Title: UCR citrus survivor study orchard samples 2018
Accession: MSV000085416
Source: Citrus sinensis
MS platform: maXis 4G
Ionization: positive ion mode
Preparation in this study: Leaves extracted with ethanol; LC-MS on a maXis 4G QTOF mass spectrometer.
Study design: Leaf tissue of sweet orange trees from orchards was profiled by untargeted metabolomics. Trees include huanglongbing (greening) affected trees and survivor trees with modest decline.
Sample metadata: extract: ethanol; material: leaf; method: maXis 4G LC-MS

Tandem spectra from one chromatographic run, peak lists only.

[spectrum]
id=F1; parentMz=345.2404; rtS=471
#Mass;rel_int
81.0303;100
95.0171;9
125.0582;65
195.0545;8
203.1917;10
242.0926;11
243.1713;98
244.1804;15
244.2229;10
245.0765;18
259.1014;8
261.1691;7
290.8156;8
293.1220;8
294.1194;9
305.0979;8
343.1181;16
345.2435;74

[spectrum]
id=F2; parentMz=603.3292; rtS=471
#Mass;rel_int
81.0314;26
125.0586;39
143.0737;7
151.0833;7
161.1361;7
183.0969;9
229.0869;6
243.1720;53
244.1754;13
281.0832;14
345.2402;100
346.2472;41
347.2387;6
349.1407;41
350.1468;10
351.0680;6
600.2264;10
600.4077;14

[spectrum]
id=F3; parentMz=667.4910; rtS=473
#Mass;rel_int
81.0294;8
125.0564;9
163.1451;2
177.0412;2
183.0969;3
203.1806;2
243.1722;22
244.1780;6
345.2401;100
346.2438;15
347.2475;3
349.1436;19
367.6920;2
442.2219;2

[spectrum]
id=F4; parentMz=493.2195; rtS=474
#Mass;rel_int
129.1278;7
174.1040;10
189.1268;8
213.1158;8
257.0598;7
257.2006;9
265.0851;61
267.0980;27
268.1046;7
279.0625;33
299.7043;9
300.1612;8
321.0189;11
333.0619;7
355.1167;8
397.1090;7
438.4780;8
493.2204;100

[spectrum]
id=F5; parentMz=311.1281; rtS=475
#Mass;rel_int
95.0067;16
99.0786;17
161.0602;15
166.0792;15
187.0358;18
215.0349;35
216.0377;16
251.0629;19
251.1383;18
255.1341;17
257.0800;26
269.0843;20
271.1467;19
280.0889;18
289.0924;27
291.1979;15
309.1730;19
311.1244;100

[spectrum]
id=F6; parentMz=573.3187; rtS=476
#Mass;rel_int
81.0305;17
81.0691;4
125.0574;18
135.1164;2
163.1499;10
176.0421;3
183.0976;4
203.1801;6
229.0879;4
243.1717;30
244.1761;9
251.0644;3
345.2406;100
346.2438;29
347.2455;6
349.1466;12
350.1387;4
571.2761;3

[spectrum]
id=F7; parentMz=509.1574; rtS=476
#Mass;rel_int
95.0818;9
123.0819;8
150.0998;9
251.0699;37
253.1383;12
265.0889;15
266.1704;9
269.0775;15
281.0786;100
299.0862;20
377.0547;9
394.1263;9
410.1089;11
415.1268;10
426.3545;11
503.2692;9
507.1839;19
507.3212;26

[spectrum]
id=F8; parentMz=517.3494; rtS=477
#Mass;rel_int
83.0885;3
123.1196;3
163.1454;6
189.0526;3
192.0723;4
259.0966;16
260.0992;8
262.1544;4
275.1512;3
327.2265;3
347.2321;4
390.1473;3
401.1382;3
416.0619;6
421.6794;3
515.2493;4
515.3707;5
517.3507;100

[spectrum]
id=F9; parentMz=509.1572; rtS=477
#Mass;rel_int
163.0783;7
223.0107;7
251.0695;57
265.0811;24
269.0713;11
270.0814;9
281.0786;100
283.1220;7
299.0904;14
318.2486;7
319.1323;6
393.0801;7
396.1187;7
439.3175;8
456.0836;6
459.3623;8
488.3417;6
507.3119;16

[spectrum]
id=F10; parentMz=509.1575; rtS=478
#Mass;rel_int
187.0415;4
251.0685;64
252.0659;11
265.0859;22
267.0978;7
269.0768;13
278.0888;4
279.1864;4
281.0798;100
282.0807;19
283.0900;5
299.0854;23
327.0880;5
391.1271;4
435.2237;4
507.1718;5
507.2599;5
507.3091;15

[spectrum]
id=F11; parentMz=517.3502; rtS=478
#Mass;rel_int
110.0389;6
175.0387;6
200.1260;9
203.0704;6
213.0320;6
217.0847;12
229.0825;6
240.1166;6
241.2006;6
259.0945;24
296.0793;7
320.6727;6
402.1188;7
420.3203;6
485.2710;8
515.2554;14
515.3484;12
517.3519;100

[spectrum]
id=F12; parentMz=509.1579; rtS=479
#Mass;rel_int
124.9324;6
170.9794;21
171.9829;7
196.9885;7
232.0734;6
235.2062;7
244.9931;8
245.0176;7
251.0658;21
263.0323;12
265.0814;19
278.1003;7
281.0803;82
282.0827;13
299.0880;16
507.1749;8
507.2463;100
507.3274;31
